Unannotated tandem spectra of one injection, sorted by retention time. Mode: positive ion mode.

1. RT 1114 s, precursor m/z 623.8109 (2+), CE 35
195.180:11 351.794:10 357.384:13 373.170:12 374.920:12 411.180:100 412.313:18 436.264:29 437.330:11 443.001:18 448.171:16 461.206:55 462.313:22 538.327:17 546.870:13 568.802:10 579.266:18 580.193:13 587.144:14 588.044:11 591.319:28 595.759:10 600.406:13 604.249:40 605.156:32 606.419:31 669.167:12 984.732:13

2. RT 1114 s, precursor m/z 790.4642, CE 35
754.296:6 772.361:100

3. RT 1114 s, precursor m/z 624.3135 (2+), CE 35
189.155:14 195.073:10 256.177:15 308.070:6 341.410:6 358.231:11 376.195:17 413.304:14 415.279:12 429.463:6 430.208:8 436.265:27 444.249:8 462.025:43 475.425:8 477.240:8 485.141:7 495.252:12 519.675:7 524.761:6 534.120:13 543.742:6 580.149:6 588.038:6 593.281:7 606.195:100 607.367:26 1051.627:6

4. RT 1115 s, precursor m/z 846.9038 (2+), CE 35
359.635:6 514.426:8 594.953:8 638.020:7 646.783:10 685.345:8 737.066:10 763.282:7 772.099:6 775.004:24 775.638:11 779.269:7 789.663:9 799.564:11 802.322:12 817.700:7 822.081:100 822.960:12 828.051:13 906.152:6 912.439:14 955.019:9 972.196:11 984.354:7 1019.626:12 1109.118:10 1236.799:9 1347.674:11

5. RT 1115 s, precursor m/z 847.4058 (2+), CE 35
414.101:7 581.344:12 603.165:6 617.294:6 648.993:8 667.405:7 669.005:9 671.144:11 675.375:6 702.329:6 717.163:6 727.011:6 737.530:7 753.652:7 754.608:6 758.218:5 773.679:11 775.549:7 812.145:5 817.979:26 822.299:100 829.088:21 962.415:5 971.424:4 984.349:11 1022.636:8 1293.765:10 1387.691:6

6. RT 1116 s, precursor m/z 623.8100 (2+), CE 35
189.114:35 256.168:37 357.364:25 374.107:20 375.300:37 376.074:36 411.416:100 412.448:50 429.823:22 436.290:19 460.992:52 462.071:38 504.232:34 515.641:19 522.361:20 531.622:16 542.417:29 543.137:16 563.196:39 579.071:20 587.162:20 591.304:26 596.000:16 605.209:92 606.152:74 614.378:17 787.449:17 804.330:16

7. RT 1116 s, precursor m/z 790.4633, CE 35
754.416:6 772.337:100

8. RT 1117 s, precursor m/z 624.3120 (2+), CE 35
189.087:11 195.003:8 255.521:6 256.170:13 323.326:6 341.231:6 376.137:41 411.393:8 412.392:8 413.283:18 430.351:7 436.314:8 444.199:18 459.368:6 462.052:27 477.345:8 495.240:10 501.795:8 503.183:6 504.200:7 538.246:10 542.509:6 549.448:5 558.669:6 579.277:5 588.053:9 606.224:100 607.440:15

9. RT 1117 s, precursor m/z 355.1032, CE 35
123.143:11 140.959:7 163.124:20 169.070:7 179.035:100 187.139:7 197.170:9 215.117:14 221.140:46 262.974:8 310.087:5 319.180:29 337.059:27

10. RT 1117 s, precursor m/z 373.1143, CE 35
169.165:10 179.171:17 188.067:15 197.112:15 205.091:9 211.187:5 225.012:19 242.145:100 258.057:6 302.206:19 337.164:6 355.152:100 356.137:15

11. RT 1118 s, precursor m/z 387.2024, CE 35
161.135:6 207.177:100 215.197:4 225.134:64 248.026:4 270.116:6 305.938:6 308.756:5 333.241:9 351.236:33 369.171:74 378.356:5

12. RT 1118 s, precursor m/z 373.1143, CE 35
141.124:4 179.123:13 188.195:9 197.023:16 205.178:6 225.185:15 242.175:100 258.071:4 260.054:4 302.222:13 328.400:5 337.181:12 355.155:67 356.214:13

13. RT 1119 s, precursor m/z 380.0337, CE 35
311.934:100

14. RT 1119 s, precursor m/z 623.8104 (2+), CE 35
189.203:19 256.106:63 308.228:11 374.394:14 376.024:100 379.138:8 411.278:42 412.389:8 417.844:11 437.081:16 444.247:10 460.195:8 461.381:14 462.357:12 477.359:10 495.280:24 504.007:30 510.697:9 538.158:30 579.646:23 580.355:12 588.289:18 591.563:10 595.060:12 605.220:65 606.174:60 667.350:11 729.257:9

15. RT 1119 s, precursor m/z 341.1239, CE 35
110.073:6 125.126:11 142.894:8 152.126:6 177.118:24 178.958:14 210.199:20 226.209:11 235.829:6 243.295:6 244.161:16 250.108:27 253.060:10 254.276:16 259.310:31 266.293:21 269.172:9 292.322:24 297.130:10 299.068:9 300.142:22 309.095:21 311.126:29 319.933:22 323.210:100 324.180:15 324.876:24 332.758:8

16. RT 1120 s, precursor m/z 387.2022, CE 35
189.207:9 207.091:100 225.033:30 231.165:7 270.152:11 297.878:6 351.296:5 369.218:37

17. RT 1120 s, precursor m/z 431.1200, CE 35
147.042:10 165.115:13 174.162:9 251.001:23 256.265:17 263.036:10 267.248:8 269.176:57 270.257:16 305.020:7 310.150:15 311.125:32 334.963:9 338.901:22 349.199:18 360.130:11 371.067:9 383.378:76 384.328:67 385.244:24 388.803:11 395.245:25 400.814:13 401.451:18 411.274:16 412.416:58 413.225:100 421.472:15

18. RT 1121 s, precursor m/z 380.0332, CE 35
312.001:100

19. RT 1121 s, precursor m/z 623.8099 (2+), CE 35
189.212:15 195.072:10 256.110:75 358.331:8 375.365:11 376.187:100 411.144:57 412.054:11 425.367:8 435.878:10 449.378:8 460.102:16 462.119:9 478.298:7 485.342:8 493.585:7 503.357:11 504.047:44 538.139:71 542.104:7 562.477:8 577.277:19 580.224:31 602.641:10 605.084:41 606.200:58 649.120:9 722.196:8

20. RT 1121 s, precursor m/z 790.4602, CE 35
754.477:8 772.357:100

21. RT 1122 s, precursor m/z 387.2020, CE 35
189.097:14 203.181:6 207.207:100 224.943:29 231.214:14 266.300:4 270.204:8 280.955:5 282.355:6 296.700:6 299.256:6 307.876:4 309.163:9 333.358:4 341.215:7 351.222:7 356.098:12 367.713:4 369.184:40 378.281:9

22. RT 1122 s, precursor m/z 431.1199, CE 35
147.953:6 160.994:5 171.040:6 213.259:5 251.303:14 255.085:19 268.199:12 269.310:100 273.195:30 274.203:14 275.297:7 302.016:9 311.189:14 333.239:5 346.268:10 364.678:35 369.258:6 374.210:14 383.314:24 384.465:18 387.150:10 411.670:16 413.375:42 414.304:13 421.897:9

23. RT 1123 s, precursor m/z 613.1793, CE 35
195.046:8 289.088:34 301.143:6 331.106:19 355.097:9 364.961:5 369.925:15 397.162:10 398.193:27 399.268:32 400.324:32 414.811:17 415.483:7 432.980:63 438.220:6 439.215:6 448.189:100 449.250:16 450.281:64 451.170:98 452.316:6 548.874:8 577.055:6 580.288:24 581.463:5 594.343:57 595.304:14 596.051:7

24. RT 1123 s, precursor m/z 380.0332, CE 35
311.945:100

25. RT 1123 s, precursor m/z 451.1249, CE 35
289.082:100 432.998:9

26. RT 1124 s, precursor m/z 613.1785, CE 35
289.198:17 331.204:6 397.226:5 398.264:10 399.290:15 400.371:16 433.063:29 439.247:6 448.154:64 450.166:16 451.118:46 576.891:5 580.201:10 581.221:9 594.434:100 595.352:20

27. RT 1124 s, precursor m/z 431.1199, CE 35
182.121:5 184.082:9 189.131:7 225.174:6 251.221:66 263.111:6 266.963:8 269.220:100 273.312:42 322.149:15 330.226:5 344.057:7 353.426:6 366.399:7 383.435:13 384.275:14 385.303:6 388.465:6 395.100:5 401.300:5 412.340:28 413.264:52 414.116:7 415.238:7 420.003:13 421.981:7

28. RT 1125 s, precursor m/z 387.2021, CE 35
146.937:7 199.024:8 203.158:7 207.166:91 225.076:42 256.163:9 271.708:12 291.232:5 297.128:6 298.075:14 299.230:15 306.216:13 308.239:12 309.272:10 313.223:14 322.287:13 323.182:9 325.163:8 327.700:5 338.074:13 338.977:11 340.005:8 341.094:7 351.038:19 369.278:100 370.112:13 373.412:18 378.048:18

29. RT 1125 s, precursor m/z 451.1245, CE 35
289.060:100 367.432:5 393.363:11 405.419:4 407.335:9 433.210:22

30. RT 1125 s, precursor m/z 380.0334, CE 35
311.890:100

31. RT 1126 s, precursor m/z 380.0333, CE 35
311.901:100

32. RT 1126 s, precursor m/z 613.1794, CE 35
289.233:4 432.919:11 448.253:36 450.293:8 451.170:14 592.335:5 594.386:100 595.402:27

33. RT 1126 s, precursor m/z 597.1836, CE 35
285.101:4 315.129:17 339.176:13 369.177:7 381.013:14 399.092:12 417.103:59 419.133:4 435.037:100 578.359:4 579.117:6

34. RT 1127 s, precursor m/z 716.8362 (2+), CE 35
226.180:12 325.365:10 408.177:6 436.193:13 439.254:7 453.148:11 490.333:29 524.194:9 534.267:35 552.360:100 604.368:5 673.303:7 698.220:13 699.267:6

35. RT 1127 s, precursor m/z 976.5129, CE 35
574.563:10 592.384:8 754.508:12 915.800:9 916.443:100

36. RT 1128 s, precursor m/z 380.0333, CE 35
311.938:100

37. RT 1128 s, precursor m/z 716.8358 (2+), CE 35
226.280:15 325.264:14 340.110:5 436.223:18 439.253:5 453.270:12 490.207:28 524.335:9 534.261:21 552.375:100 604.379:4 698.142:6

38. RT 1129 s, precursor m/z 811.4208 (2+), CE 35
666.248:11 680.245:44 681.007:18 722.816:11 728.214:6 736.800:100 737.434:28 788.563:22 793.380:5 794.107:7 995.469:4 1065.457:5 1066.490:8 1164.469:8 1165.554:17 1166.589:6 1222.558:9

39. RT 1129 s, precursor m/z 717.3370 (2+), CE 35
226.252:15 325.172:7 436.277:18 453.183:11 490.236:26 524.285:9 534.330:25 535.272:4 552.365:100 604.294:4 699.173:7

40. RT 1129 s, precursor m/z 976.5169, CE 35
574.376:11 592.414:9 634.394:6 754.422:13 915.792:17 916.452:100

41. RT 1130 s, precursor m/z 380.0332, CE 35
311.938:100

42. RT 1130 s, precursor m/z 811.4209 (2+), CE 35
666.453:10 680.227:39 681.028:11 722.759:8 736.935:100 788.317:13 789.094:7 794.025:6 1066.463:5 1164.656:8 1165.548:13 1166.638:4 1222.594:7

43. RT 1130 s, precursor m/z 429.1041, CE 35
195.076:17 200.962:10 207.225:25 229.145:30 235.157:14 242.958:20 266.201:11 267.294:44 269.222:20 288.995:18 309.304:18 319.958:12 336.982:33 338.755:18 341.279:11 358.663:47 360.248:10 368.670:100 374.677:40 382.949:11 385.314:23 387.298:28 397.765:28 406.371:15 411.344:57 412.360:77 416.932:33 418.687:15

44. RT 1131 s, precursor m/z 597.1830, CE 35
315.061:11 339.135:7 381.141:11 399.051:12 417.145:53 434.923:100 579.005:11

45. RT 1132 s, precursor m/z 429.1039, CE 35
143.051:6 178.972:9 211.059:6 237.132:4 262.061:7 267.189:43 281.938:4 289.034:8 297.316:7 308.205:12 312.322:5 335.222:5 338.998:10 340.257:5 343.355:6 355.274:4 363.671:7 368.335:10 369.045:6 383.304:17 384.233:6 385.178:19 387.452:10 393.153:10 411.151:100 412.260:22 419.847:7 423.313:4

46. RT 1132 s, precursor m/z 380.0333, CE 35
311.943:100

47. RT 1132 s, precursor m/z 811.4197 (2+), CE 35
666.135:9 680.253:37 681.059:11 722.765:11 728.174:5 736.896:100 737.941:7 788.509:16 794.070:7 1066.525:5 1164.486:5 1165.559:15 1166.485:4 1222.547:6

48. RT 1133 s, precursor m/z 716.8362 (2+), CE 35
226.289:30 393.518:9 428.101:9 436.268:25 439.529:12 453.117:9 465.448:7 468.552:6 490.378:46 499.438:9 524.614:13 534.297:19 536.386:8 552.292:100 555.288:21 577.154:27 604.644:10 613.726:6 635.833:18 657.292:11 666.356:7 673.121:14 698.236:27 699.253:25 786.206:8 838.350:13 864.177:16 900.427:11

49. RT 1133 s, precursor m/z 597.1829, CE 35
315.042:12 339.175:9 369.005:5 381.149:9 395.040:4 399.067:10 417.087:55 419.139:5 423.045:5 434.911:100 552.264:4 579.188:9

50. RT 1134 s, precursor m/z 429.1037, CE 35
183.894:16 231.187:16 244.803:5 249.007:7 255.260:9 259.163:7 267.149:17 268.105:9 275.157:9 296.331:10 299.105:5 304.736:13 308.039:9 329.059:21 341.864:9 349.116:5 357.012:6 368.895:22 383.161:46 384.093:6 385.293:10 386.239:23 388.341:12 394.236:13 400.012:11 407.385:26 411.152:100 412.136:24

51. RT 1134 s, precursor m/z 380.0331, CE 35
311.972:100

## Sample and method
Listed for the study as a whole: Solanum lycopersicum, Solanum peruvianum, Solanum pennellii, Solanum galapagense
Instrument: LTQ-FT (Thermo Fisher Scientific)
Run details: tissue: fruit; organism: Solanum pimpinellifolium; cultivar: LA1589
Dataset: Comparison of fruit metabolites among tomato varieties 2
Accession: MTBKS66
